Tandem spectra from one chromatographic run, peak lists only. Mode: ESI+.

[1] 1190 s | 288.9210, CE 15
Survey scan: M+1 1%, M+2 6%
148.1224:999 / 172.8122:945 / 210.8710:837 / 232.8991:675 / 116.9336:612 / 255.8657:594 / 211.8829:566 / 133.9103:559 / 170.8620:540 / 211.8766:525.

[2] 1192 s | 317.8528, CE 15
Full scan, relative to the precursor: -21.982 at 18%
231.8165:999 / 232.8276:810 / 286.7946:640 / 232.8198:548 / 172.8629:512 / 206.8360:487 / 266.8506:487 / 197.9042:461 / 157.8745:435 / 212.8682:435.

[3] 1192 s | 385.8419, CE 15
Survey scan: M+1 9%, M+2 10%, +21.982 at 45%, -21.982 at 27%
264.2034:999 / 254.8473:835 / 371.8027:622 / 237.8444:573 / 327.7399:557 / 312.8866:508 / 256.8418:491 / 326.8081:491 / 247.8131:442 / 327.8203:442.

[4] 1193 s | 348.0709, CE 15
136.0631:999 / 204.8302:472 / 136.0589:442 / 248.8232:383 / 249.8340:360 / 222.8446:330 / 267.8029:307 / 266.8286:262 / 211.8500:248 / 204.8350:221.

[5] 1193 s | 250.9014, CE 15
167.9171:999 / 198.8431:942 / 178.0782:799 / 132.9012:542 / 151.9243:514 / 190.8788:428 / 200.9238:428.

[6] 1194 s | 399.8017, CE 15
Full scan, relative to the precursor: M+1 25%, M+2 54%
332.8650:999 / 231.8629:976 / 258.8882:931 / 189.9789:908 / 312.8164:818 / 297.0826:795 / 348.0905:772 / 316.8148:704 / 303.7774:659 / 341.9591:659.

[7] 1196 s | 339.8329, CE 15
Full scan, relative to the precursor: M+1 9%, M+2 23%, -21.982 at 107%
207.9038:999 / 311.8318:842 / 278.0295:821 / 165.8905:780 / 225.8398:739 / 140.9126:657 / 205.8329:616 / 190.8777:554 / 217.8589:534 / 260.8681:534.

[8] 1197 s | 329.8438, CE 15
249.8344:999 / 263.8296:729 / 289.8515:682 / 240.8740:555 / 175.0168:523 / 274.8345:507 / 293.8293:507 / 288.1264:491 / 267.8416:476 / 181.0728:460.

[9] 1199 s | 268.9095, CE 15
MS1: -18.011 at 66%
209.8705:999 / 132.9034:529 / 212.8863:517 / 198.8800:470 / 210.8690:458 / 254.8703:447 / 260.7982:400 / 129.9766:364 / 163.1976:329 / 201.2076:306.

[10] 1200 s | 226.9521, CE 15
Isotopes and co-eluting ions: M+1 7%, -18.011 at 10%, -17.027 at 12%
211.6706:999 / 206.8779:676 / 173.9196:558.

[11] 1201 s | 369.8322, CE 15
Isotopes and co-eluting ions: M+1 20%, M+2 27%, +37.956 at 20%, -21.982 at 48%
258.9798:999 / 256.8504:641 / 264.8011:537 / 148.0410:522 / 252.8272:477 / 267.8504:447 / 188.8599:403 / 329.8492:403 / 336.8733:388 / 309.7974:373.

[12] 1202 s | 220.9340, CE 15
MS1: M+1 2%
153.9107:999 / 193.9732:924 / 198.2026:678 / 151.9215:535.

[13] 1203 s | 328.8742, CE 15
287.8449:999 / 270.8454:598 / 232.8265:596 / 281.3263:461 / 191.1375:402 / 293.8367:359 / 247.8384:350 / 268.8637:342 / 270.3238:342 / 199.7933:333.

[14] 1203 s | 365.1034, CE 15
217.8672:999 / 290.8380:882 / 260.1400:799 / 301.8469:791 / 271.7806:649 / 327.8123:633 / 289.8493:516 / 235.9407:500 / 307.8503:500 / 209.8684:483.

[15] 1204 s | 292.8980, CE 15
209.8714:999 / 136.9273:423 / 163.0063:376 / 234.8308:358 / 233.8573:353 / 191.8603:341 / 206.9020:341 / 221.8471:317 / 192.8667:312 / 180.8994:294.

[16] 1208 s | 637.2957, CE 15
589.7880:999 / 136.0620:949 / 621.6555:849 / 416.7433:824 / 554.7153:799 / 582.6701:724 / 354.8066:674 / 348.7826:649 / 436.7224:624 / 436.9787:575.

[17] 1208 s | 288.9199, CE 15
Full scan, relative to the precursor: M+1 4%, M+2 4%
136.0083:999 / 151.8968:701 / 214.8275:701 / 202.8668:680 / 202.8931:680 / 232.8290:659 / 209.8771:510 / 172.8642:468 / 201.0434:468 / 222.8458:468.

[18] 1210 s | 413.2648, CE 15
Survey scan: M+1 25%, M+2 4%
283.8155:999 / 413.2594:764 / 136.0615:705 / 212.8320:646 / 320.8184:627 / 287.7864:624 / 159.8951:607 / 222.8406:588 / 260.7722:568 / 336.8642:548.

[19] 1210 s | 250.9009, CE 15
132.9044:999 / 121.1295:641 / 132.8981:618 / 165.1017:547 / 216.8651:377 / 149.1046:358 / 196.0828:302 / 182.9174:283 / 192.8480:283.

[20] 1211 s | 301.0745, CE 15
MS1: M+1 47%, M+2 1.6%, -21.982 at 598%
208.8280:999 / 162.8768:799 / 219.1174:749 / 169.8418:746 / 175.8769:699 / 192.8851:699 / 175.8548:649 / 220.8802:649 / 254.8738:624 / 134.9034:599.

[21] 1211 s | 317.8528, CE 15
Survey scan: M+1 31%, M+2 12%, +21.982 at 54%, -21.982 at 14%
184.8862:999 / 175.8353:494 / 287.8473:471 / 211.8644:449 / 190.8264:415 / 262.8928:415 / 216.8588:382 / 139.1142:303 / 262.8200:303 / 137.0673:292.

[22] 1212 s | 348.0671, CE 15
222.8439:999 / 204.8355:873 / 136.0629:858 / 249.8345:660 / 224.8382:469 / 220.8868:348 / 248.8223:327 / 204.8286:317 / 237.8185:295 / 266.8322:278.

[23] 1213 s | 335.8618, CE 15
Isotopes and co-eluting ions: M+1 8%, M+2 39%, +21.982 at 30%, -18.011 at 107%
273.0309:999 / 204.8360:956 / 183.8741:662 / 242.0067:467 / 299.8424:467 / 171.8598:391 / 253.8281:369 / 198.9571:358 / 291.1970:348 / 144.9104:315.

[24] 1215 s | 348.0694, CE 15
204.8333:999 / 266.8417:611 / 267.8349:408 / 136.0585:404 / 248.8247:361 / 188.8390:315 / 198.0928:278 / 248.8319:278 / 209.8720:250 / 152.9085:250.

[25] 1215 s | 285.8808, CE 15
209.8724:999 / 250.8997:347 / 227.8838:274 / 209.8832:210 / 210.8737:191 / 215.0888:152 / 110.1258:127 / 205.8391:112 / 208.9000:103 / 210.0378:98.

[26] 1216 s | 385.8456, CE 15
276.8239:999 / 327.8039:608 / 346.7980:579 / 257.8450:522 / 264.8005:507 / 290.2759:449 / 321.8277:449 / 283.2456:420 / 204.9834:405 / 243.1652:362.

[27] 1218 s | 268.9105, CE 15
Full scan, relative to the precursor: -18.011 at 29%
206.9957:999 / 117.0933:939 / 140.9200:919 / 187.8508:899 / 206.8933:859 / 132.9038:679 / 110.0882:659 / 248.1970:659 / 225.9055:559 / 227.1218:519.

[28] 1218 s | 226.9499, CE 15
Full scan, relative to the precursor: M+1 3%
196.0636:999 / 106.6027:617 / 169.8646:441 / 198.0810:411.

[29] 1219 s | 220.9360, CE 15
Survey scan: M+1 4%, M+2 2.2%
156.0764:999 / 160.9106:787 / 161.8720:575 / 133.9052:545 / 132.9056:515 / 188.2358:454.

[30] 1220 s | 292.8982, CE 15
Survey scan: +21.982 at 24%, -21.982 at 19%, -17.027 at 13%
227.8861:999 / 209.8721:913 / 207.9045:827 / 144.8633:551 / 180.8974:500 / 169.8589:482 / 131.9047:431 / 159.0498:396 / 224.8384:396 / 256.8732:396.

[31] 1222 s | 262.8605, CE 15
134.8832:999 / 200.8868:874 / 174.8836:813 / 218.8992:674 / 206.1644:581 / 113.8674:550 / 158.9099:534 / 227.8839:465 / 215.7496:464 / 117.1038:439.

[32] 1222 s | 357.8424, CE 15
224.9123:999 / 237.8412:725 / 254.8497:643 / 202.8304:547 / 341.8361:534 / 277.8318:493 / 267.8469:454 / 272.8526:452 / 287.8732:356 / 342.8109:342.

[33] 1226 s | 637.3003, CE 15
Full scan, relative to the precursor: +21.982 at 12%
518.6577:999 / 485.7400:957 / 376.7612:935 / 562.8018:914 / 527.7736:872 / 550.6474:850 / 552.6598:659 / 602.8743:659 / 620.6857:595 / 220.9296:553.

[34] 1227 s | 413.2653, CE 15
322.8112:999 / 355.8004:396 / 206.9019:395 / 301.1388:322 / 312.8232:320 / 279.8400:311 / 279.8452:304 / 251.8005:302 / 252.8221:292 / 357.8042:292.

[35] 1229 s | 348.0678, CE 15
204.8351:999 / 136.0597:430 / 136.0657:407 / 204.8301:297 / 209.8744:267 / 272.8247:247 / 137.0632:228 / 249.8230:222 / 180.0743:210 / 254.8413:204.

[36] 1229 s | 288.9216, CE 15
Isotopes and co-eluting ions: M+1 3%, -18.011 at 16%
220.8516:999 / 210.8859:922 / 251.8612:884 / 233.8642:711 / 232.8523:596 / 204.0667:577 / 211.8713:565 / 167.8963:557 / 274.8400:557 / 190.8777:538.

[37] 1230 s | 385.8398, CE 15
254.8493:999 / 213.0201:947 / 298.9009:740 / 264.8014:672 / 258.9778:620 / 304.7637:543 / 223.8155:534 / 357.7071:534 / 269.8357:517 / 308.8417:517.

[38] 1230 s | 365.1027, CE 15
310.8291:999 / 289.8368:922 / 266.8301:809 / 304.7964:650 / 317.1065:571 / 365.1008:555 / 209.8739:476 / 212.8920:460 / 233.8421:444 / 112.9685:428.

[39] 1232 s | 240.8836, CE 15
125.9077:999 / 130.0538:954 / 124.8807:832 / 109.0637:782 / 151.9130:562 / 200.1391:562 / 151.9229:489 / 136.9052:465 / 203.8950:440 / 189.0583:407.

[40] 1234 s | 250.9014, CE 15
186.9098:999 / 145.9973:599 / 132.9056:577 / 203.8556:333.

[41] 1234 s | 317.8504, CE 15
233.8350:999 / 227.0999:971 / 132.9041:943 / 239.8205:888 / 305.8556:833 / 163.1641:777 / 303.2468:749 / 190.9401:721 / 193.8468:721 / 252.8333:694.

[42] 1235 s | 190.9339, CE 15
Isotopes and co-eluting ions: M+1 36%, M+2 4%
150.9126:999.

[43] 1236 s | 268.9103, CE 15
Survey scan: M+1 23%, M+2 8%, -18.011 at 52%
209.8722:999 / 192.8698:870 / 228.8955:796 / 140.9557:666 / 207.8714:592 / 182.1036:573 / 188.2388:573 / 162.1022:537 / 152.8949:518 / 234.9312:518.

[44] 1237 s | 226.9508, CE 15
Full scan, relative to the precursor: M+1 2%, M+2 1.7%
212.0579:999 / 149.9103:511 / 173.9075:368 / 146.9210:333 / 107.9231:311.

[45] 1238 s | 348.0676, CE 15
136.0620:999 / 204.8339:700 / 311.8386:239 / 222.8470:201 / 174.9007:184 / 273.8463:169 / 311.7896:167 / 205.8339:165 / 216.8562:150 / 266.8328:150.

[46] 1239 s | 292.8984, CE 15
172.8583:999 / 158.0875:976 / 186.9068:976 / 215.8688:863 / 171.8558:840 / 220.8876:772 / 211.8861:659 / 184.8924:590 / 185.9137:568 / 187.8751:522.

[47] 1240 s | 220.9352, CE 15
173.9305:999 / 133.9078:797 / 132.9046:705 / 150.9469:592 / 151.0123:500 / 131.9144:432 / 106.0658:387 / 151.9189:385 / 147.9104:364 / 149.9298:341.

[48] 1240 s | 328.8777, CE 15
133.9363:999 / 249.8342:880 / 136.0587:722 / 271.8480:677 / 224.8176:576 / 287.8495:576 / 240.8751:569 / 271.7800:559 / 143.0861:542 / 288.8479:542.

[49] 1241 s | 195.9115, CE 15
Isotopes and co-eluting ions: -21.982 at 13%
156.9768:999 / 159.9018:723 / 140.9816:720 / 152.0643:553 / 122.9432:550 / 132.9032:422 / 119.9145:319 / 166.0548:319.

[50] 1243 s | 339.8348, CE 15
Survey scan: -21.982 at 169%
325.1305:999 / 264.8046:905 / 260.8362:843 / 268.1024:843 / 206.8386:780 / 238.8772:780 / 325.1075:749 / 140.9193:742 / 204.8307:718 / 129.8644:687.

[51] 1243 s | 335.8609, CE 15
206.9021:999 / 224.9122:846 / 255.8488:389 / 189.8676:267 / 125.0948:267 / 150.8500:259 / 173.9191:244 / 188.8360:229 / 252.8368:229 / 214.1169:214.

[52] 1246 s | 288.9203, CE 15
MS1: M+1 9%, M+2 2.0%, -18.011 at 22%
210.8778:999 / 229.8753:590 / 230.8823:437 / 231.8324:437 / 212.8706:401 / 233.8406:366 / 189.9859:330 / 168.8691:319 / 209.8692:283 / 183.1579:260.

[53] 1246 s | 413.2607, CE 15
324.9341:999 / 307.7906:538 / 338.2848:518 / 306.7816:506 / 370.7762:481 / 309.7990:444 / 280.7780:358 / 344.8096:345 / 165.9660:333 / 284.8664:333.

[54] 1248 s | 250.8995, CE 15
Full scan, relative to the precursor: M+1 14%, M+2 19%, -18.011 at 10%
200.8942:999 / 151.9188:594 / 191.9148:405 / 190.8506:362 / 200.9288:362 / 128.9098:319 / 235.9142:275 / 213.9206:261 / 149.9079:257 / 161.0049:246.

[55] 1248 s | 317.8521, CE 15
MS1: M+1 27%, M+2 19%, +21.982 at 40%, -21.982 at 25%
110.9750:999 / 207.8279:859 / 121.0393:837 / 170.8643:813 / 202.0777:767 / 219.8460:767 / 250.8378:697 / 192.9092:674 / 216.8531:674 / 188.8671:651.

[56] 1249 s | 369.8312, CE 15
287.8531:999 / 209.8558:706 / 136.0598:655 / 315.7645:586 / 251.8425:500 / 285.8018:500 / 311.8435:482 / 267.8434:448 / 215.1911:431 / 217.8357:431.

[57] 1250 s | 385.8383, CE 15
277.8318:999 / 357.8506:971 / 222.8810:860 / 323.8241:860 / 230.8856:833 / 234.8476:805 / 257.8535:777 / 279.8317:714 / 229.8572:694 / 256.8469:666.

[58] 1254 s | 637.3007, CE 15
573.9774:999 / 477.3854:845 / 194.7867:819 / 506.7468:768 / 434.7644:717 / 411.8397:666 / 454.3271:666 / 303.9125:615 / 434.8886:589 / 460.7531:589.

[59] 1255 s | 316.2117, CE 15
171.8558:999 / 264.8687:999 / 233.2661:973 / 236.8691:894 / 134.9417:789 / 232.8415:762 / 196.9062:683 / 199.8830:683 / 259.8442:631 / 252.9131:579.

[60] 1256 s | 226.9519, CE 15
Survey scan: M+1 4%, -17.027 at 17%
155.1117:999 / 156.8882:999 / 155.8915:869 / 164.0286:869 / 104.9563:739 / 122.8823:652 / 133.9513:652.

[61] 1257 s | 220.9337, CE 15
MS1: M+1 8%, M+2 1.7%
143.0713:999 / 132.9035:879 / 150.9183:519 / 135.0687:400 / 169.9316:400 / 176.8069:400 / 207.0302:380 / 133.9103:374 / 191.0766:300.

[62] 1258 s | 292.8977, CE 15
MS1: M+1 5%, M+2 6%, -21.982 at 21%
236.8262:999 / 192.8698:648 / 212.8416:621 / 212.8735:432 / 211.1121:351 / 112.9225:338 / 209.8772:338 / 134.8909:322 / 248.8800:310 / 276.9072:310.

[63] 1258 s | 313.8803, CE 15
209.8760:999 / 173.8742:519 / 210.1105:441 / 130.8992:415 / 169.0764:337 / 248.8904:311 / 265.8795:311 / 130.8701:295 / 124.9424:272 / 217.8606:272.

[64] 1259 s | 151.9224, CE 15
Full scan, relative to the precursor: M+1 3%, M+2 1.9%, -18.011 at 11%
108.3095:999 / 117.0651:839 / 146.5870:618 / 109.0778:541 / 131.7764:514.

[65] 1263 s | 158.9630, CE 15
104.5365:999.

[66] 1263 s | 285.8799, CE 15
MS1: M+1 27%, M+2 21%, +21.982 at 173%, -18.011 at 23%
209.8717:999 / 227.8820:227 / 229.8764:222 / 210.8721:169 / 212.8726:143 / 240.8736:131 / 172.8850:124 / 118.9469:116 / 214.8646:109 / 126.8766:101.

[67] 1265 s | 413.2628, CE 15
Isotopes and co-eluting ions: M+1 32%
173.1401:999 / 189.0195:624 / 136.0636:524 / 249.8336:512 / 218.8910:500 / 245.9821:475 / 266.8147:462 / 218.8807:450 / 356.7986:450 / 306.8559:425.

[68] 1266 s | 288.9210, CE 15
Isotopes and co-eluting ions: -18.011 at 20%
209.8729:999 / 212.8674:601 / 211.8735:495 / 210.8704:416 / 198.8353:407 / 171.8599:319 / 133.0645:292 / 214.8489:274 / 193.8696:248 / 172.8600:239.

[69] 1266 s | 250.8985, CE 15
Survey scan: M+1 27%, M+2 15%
160.9273:999 / 191.8633:975 / 172.9338:833 / 151.9241:619 / 171.9176:619 / 133.9104:612 / 188.9079:571 / 190.9331:500 / 204.8886:500 / 158.9835:476.

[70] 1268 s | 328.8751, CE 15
249.8310:999 / 217.8402:928 / 269.8407:802 / 232.8254:624 / 250.8378:526 / 286.8493:424 / 248.8258:318 / 140.9161:310 / 302.6876:310 / 198.8430:292.

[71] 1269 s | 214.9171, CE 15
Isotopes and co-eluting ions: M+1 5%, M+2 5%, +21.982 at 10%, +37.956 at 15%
146.9232:999 / 134.9013:766 / 128.8732:733 / 158.9075:666 / 149.9052:659 / 130.0638:633 / 133.9158:633 / 211.8983:633 / 141.0088:599 / 142.9202:599.

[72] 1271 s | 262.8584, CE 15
235.1344:999 / 172.8861:922 / 154.8909:609 / 209.8772:588 / 203.8628:538 / 106.0402:512 / 118.9410:512 / 133.1017:512 / 131.0853:487 / 180.9199:461.

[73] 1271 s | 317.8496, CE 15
184.8878:999 / 170.8661:516 / 249.8456:433 / 130.9052:400 / 214.8287:400 / 234.8474:400 / 234.8342:350 / 229.8470:333 / 229.8651:333 / 288.8573:316.

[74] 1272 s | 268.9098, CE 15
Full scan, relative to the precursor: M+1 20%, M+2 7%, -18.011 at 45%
210.8787:999 / 130.8983:967 / 133.1357:908 / 193.8716:691 / 254.9738:631 / 209.9246:592 / 202.7771:474 / 209.8707:434 / 212.8693:434 / 219.7746:434.

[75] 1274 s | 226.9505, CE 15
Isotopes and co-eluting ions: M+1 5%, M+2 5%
132.9054:999 / 185.8778:791 / 134.9102:708 / 150.9120:708 / 149.9077:624.

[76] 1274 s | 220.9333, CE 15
177.0780:999 / 151.9188:906 / 169.9216:441 / 132.9048:389 / 111.8895:351 / 157.8934:296 / 171.1003:296 / 135.8716:278.

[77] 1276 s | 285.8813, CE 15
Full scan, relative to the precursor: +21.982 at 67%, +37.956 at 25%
209.8744:999 / 210.8751:198 / 227.8864:120 / 227.8806:117 / 223.1087:99 / 245.1294:99 / 210.1895:93 / 225.8471:93 / 105.0689:87 / 192.8668:87.

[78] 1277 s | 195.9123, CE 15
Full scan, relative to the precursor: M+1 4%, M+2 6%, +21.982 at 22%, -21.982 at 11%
149.9092:999 / 132.9046:943 / 176.8957:833.

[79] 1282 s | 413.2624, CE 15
265.8072:999 / 145.0381:599 / 284.8185:424 / 413.2622:416 / 261.8009:407 / 373.4613:399 / 283.8153:382 / 348.8036:382 / 355.8073:332 / 400.4706:332.

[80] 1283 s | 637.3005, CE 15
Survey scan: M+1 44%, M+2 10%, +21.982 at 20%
382.0979:999 / 388.1816:908 / 573.6405:908 / 424.7843:848 / 532.6874:787 / 540.7280:787 / 576.2075:787 / 396.7358:726 / 439.7880:696 / 571.8443:696.

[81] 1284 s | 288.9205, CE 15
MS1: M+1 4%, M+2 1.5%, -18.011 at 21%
251.8325:999 / 228.8962:789 / 205.8663:736 / 210.8701:657 / 212.8803:605 / 128.9018:526 / 234.9904:513 / 251.8990:513 / 172.8609:486 / 273.2749:473.

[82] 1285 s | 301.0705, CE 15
209.8753:999 / 128.8739:951 / 246.2119:692 / 211.8829:660 / 216.8812:660 / 116.9324:596 / 210.8780:580 / 216.8940:532 / 284.8369:516 / 260.7825:500.

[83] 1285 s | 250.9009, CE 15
133.9129:999 / 167.9173:688 / 158.9229:459 / 166.9233:378 / 204.8647:378 / 192.8880:364 / 194.9270:351 / 149.9050:310 / 120.9558:297 / 150.9072:257.

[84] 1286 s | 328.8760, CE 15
209.8665:999 / 267.8447:724 / 234.8710:565 / 290.3481:507 / 250.8376:478 / 217.8409:463 / 269.8377:463 / 205.8282:449 / 287.8440:434 / 207.8401:376.

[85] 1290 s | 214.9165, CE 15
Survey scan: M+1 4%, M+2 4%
158.9287:999 / 140.8702:958.

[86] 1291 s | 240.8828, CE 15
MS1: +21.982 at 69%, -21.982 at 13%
131.5110:999 / 150.9157:749 / 114.9532:444.

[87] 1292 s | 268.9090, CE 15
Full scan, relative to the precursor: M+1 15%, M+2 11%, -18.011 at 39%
189.8675:999 / 144.9193:557 / 210.8818:557 / 238.7960:524 / 192.8707:508 / 209.8707:426 / 197.9288:392 / 208.9020:344 / 209.8771:344 / 192.7695:327.

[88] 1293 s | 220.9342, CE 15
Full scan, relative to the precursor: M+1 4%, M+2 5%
133.9128:999 / 134.9010:666 / 149.9176:547 / 165.9194:547 / 152.9266:523 / 123.9728:452 / 135.8729:452 / 148.9676:452 / 192.0965:452 / 174.8758:380.

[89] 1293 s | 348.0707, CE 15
136.0606:999 / 204.8348:563 / 250.8341:522 / 266.8326:494 / 132.0293:492 / 266.8405:480 / 248.8265:462 / 164.9246:391 / 204.8298:378 / 223.8430:371.

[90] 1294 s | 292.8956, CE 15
286.7914:999 / 209.8724:911 / 227.8868:727 / 169.8619:558 / 233.8369:512 / 276.9020:485 / 111.8914:470 / 227.8805:462 / 233.9040:397 / 260.8797:392.

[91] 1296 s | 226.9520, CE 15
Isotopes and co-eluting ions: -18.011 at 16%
149.9044:999 / 130.9017:445 / 167.9133:340 / 151.9269:330 / 135.1195:320 / 198.8098:300 / 134.9001:260 / 158.0852:260 / 197.1654:260 / 212.0285:260.

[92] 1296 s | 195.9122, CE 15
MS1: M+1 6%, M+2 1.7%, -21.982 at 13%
138.9673:999 / 156.9623:799 / 150.9616:633 / 136.9216:533 / 136.8935:526.

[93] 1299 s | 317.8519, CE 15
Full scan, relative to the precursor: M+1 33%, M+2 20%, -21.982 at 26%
268.8345:999 / 244.8697:569 / 124.1444:492 / 228.8278:446 / 234.8375:415 / 208.8569:400 / 257.8130:400 / 164.1336:369 / 193.8454:353 / 276.8690:353.

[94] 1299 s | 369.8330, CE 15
146.0437:999 / 278.8277:926 / 310.8023:854 / 233.9563:745 / 284.8789:654 / 297.7761:618 / 282.0419:581 / 240.8912:509 / 334.8136:509 / 303.9398:490.

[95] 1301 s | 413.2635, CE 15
322.8102:999 / 180.0276:762 / 405.1815:660 / 332.7812:643 / 248.7631:610 / 281.8105:593 / 226.8682:542 / 413.2686:501 / 329.8177:491 / 258.9059:457.

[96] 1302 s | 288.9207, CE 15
224.9117:999 / 232.8741:774 / 269.8570:647 / 212.8713:591 / 232.9107:577 / 229.8573:549 / 172.8589:478 / 186.9156:436 / 187.8528:394 / 130.8927:380.

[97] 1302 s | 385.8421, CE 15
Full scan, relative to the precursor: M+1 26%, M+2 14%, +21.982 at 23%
286.7856:999 / 244.7976:571 / 230.8720:553 / 136.9301:535 / 218.8845:518 / 279.8426:500 / 263.7889:482 / 254.8459:446 / 246.8913:428 / 269.7935:392.

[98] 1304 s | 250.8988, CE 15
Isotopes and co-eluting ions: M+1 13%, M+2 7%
132.9016:999 / 191.9170:753 / 236.0951:724 / 200.9266:695 / 149.9059:550 / 122.9929:492 / 129.8769:463 / 198.9327:463 / 152.8725:420 / 155.9290:330.

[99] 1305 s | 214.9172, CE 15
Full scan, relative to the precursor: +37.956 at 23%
155.8604:999 / 149.9069:853 / 133.9028:628 / 119.8963:585 / 180.0774:512 / 140.9193:506 / 138.1492:439 / 201.0433:439 / 124.8968:366 / 150.8974:366.

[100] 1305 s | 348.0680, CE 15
204.8302:999 / 204.8345:967 / 287.8481:460 / 266.8391:314 / 309.8848:302 / 330.1033:266 / 251.8274:255 / 137.0496:251 / 136.0627:230 / 230.7748:230.

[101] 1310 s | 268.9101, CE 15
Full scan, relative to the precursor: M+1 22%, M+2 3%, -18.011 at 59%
182.9369:999 / 118.9222:888 / 192.8697:851 / 194.8680:833 / 230.8755:796 / 127.8872:759 / 264.9041:759 / 232.8690:684 / 187.8556:629 / 182.9291:574.

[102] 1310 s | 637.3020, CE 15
507.2310:999 / 519.2101:680 / 388.7520:659 / 358.0765:617 / 415.7660:595 / 498.6611:595 / 620.8875:553 / 374.1271:531 / 390.8141:531 / 526.6451:510.

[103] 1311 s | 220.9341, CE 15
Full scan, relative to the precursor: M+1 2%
113.9205:999 / 149.9293:881 / 179.0405:645 / 202.0481:577 / 163.0427:538.

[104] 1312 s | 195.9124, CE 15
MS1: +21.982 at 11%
154.9318:999 / 120.9498:852 / 104.9582:793 / 140.9582:676 / 184.0791:646.

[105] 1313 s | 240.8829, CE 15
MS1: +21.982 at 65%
148.9141:999 / 212.7625:799 / 198.9366:624 / 200.8547:575 / 226.9241:549 / 156.8860:475 / 131.9207:425 / 225.8698:425 / 149.9092:350 / 196.9138:350.

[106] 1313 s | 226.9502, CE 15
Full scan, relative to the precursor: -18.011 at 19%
149.9042:999 / 132.9040:765 / 169.9234:552 / 154.9127:534 / 167.8714:534 / 182.0819:480 / 167.9133:463 / 190.9290:427 / 133.1474:409 / 147.9289:409.

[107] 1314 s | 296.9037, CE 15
171.8598:999 / 189.8716:844 / 217.8644:409 / 209.8741:395 / 188.8375:195 / 193.8878:180 / 261.8554:151 / 156.8918:146 / 220.8768:127 / 248.9904:127.

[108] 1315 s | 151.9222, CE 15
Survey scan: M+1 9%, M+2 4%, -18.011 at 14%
149.2691:999 / 132.1001:952 / 110.3390:714.

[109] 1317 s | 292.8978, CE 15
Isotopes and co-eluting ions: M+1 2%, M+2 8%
136.0684:999 / 206.8831:749 / 142.9153:653 / 189.0973:653 / 184.8891:596 / 260.1166:500 / 209.8692:461 / 120.9284:442 / 205.0921:442 / 259.8350:403.

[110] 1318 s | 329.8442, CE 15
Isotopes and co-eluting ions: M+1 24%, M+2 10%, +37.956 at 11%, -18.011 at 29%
289.8473:999 / 194.0486:439 / 270.8530:374 / 287.8469:353 / 247.8119:342 / 152.9118:310 / 306.8715:310 / 269.8465:300 / 270.8245:289 / 270.8419:278.

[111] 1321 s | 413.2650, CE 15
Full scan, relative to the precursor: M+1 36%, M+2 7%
204.8355:999 / 173.0595:620 / 379.7608:620 / 327.8060:586 / 322.7747:551 / 211.7867:534 / 356.7690:534 / 306.7659:517 / 311.8472:482 / 350.0147:465.

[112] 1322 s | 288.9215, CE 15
212.8694:999 / 210.8777:985 / 232.9026:827 / 206.8974:811 / 259.8771:678 / 212.8648:603 / 195.8878:546 / 190.8683:529 / 217.8601:529 / 231.8541:529.

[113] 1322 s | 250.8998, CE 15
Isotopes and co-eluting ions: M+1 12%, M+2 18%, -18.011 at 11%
148.1105:999 / 134.9163:967 / 167.9131:879 / 160.9079:660 / 151.9254:628 / 218.1335:548 / 147.9606:532 / 186.8691:483 / 134.8940:451 / 167.8468:435.

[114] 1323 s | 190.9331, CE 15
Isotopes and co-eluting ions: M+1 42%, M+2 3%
132.9058:999 / 132.9010:739 / 128.0602:559 / 177.8523:489 / 175.9221:454 / 133.9015:419 / 107.0516:262.

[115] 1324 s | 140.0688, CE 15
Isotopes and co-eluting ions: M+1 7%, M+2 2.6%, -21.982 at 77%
116.4800:999 / 128.0643:999 / 133.9458:916 / 134.9397:777.

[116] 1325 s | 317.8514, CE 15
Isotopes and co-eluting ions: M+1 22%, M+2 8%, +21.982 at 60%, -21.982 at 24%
116.9292:999 / 259.8278:877 / 263.8658:856 / 313.2846:673 / 230.8800:632 / 281.8464:632 / 230.8705:550 / 256.8698:550 / 127.8624:449 / 156.8938:428.

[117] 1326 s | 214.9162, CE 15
153.9135:999.

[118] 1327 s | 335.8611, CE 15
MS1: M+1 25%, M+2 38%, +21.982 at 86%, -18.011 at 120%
220.8657:999 / 242.9227:999 / 205.8350:928 / 317.8587:928 / 331.1327:833 / 217.8059:714 / 188.8378:690 / 287.8473:690 / 206.9740:666 / 220.8355:666.

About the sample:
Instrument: Waters SYNAPT G2-S
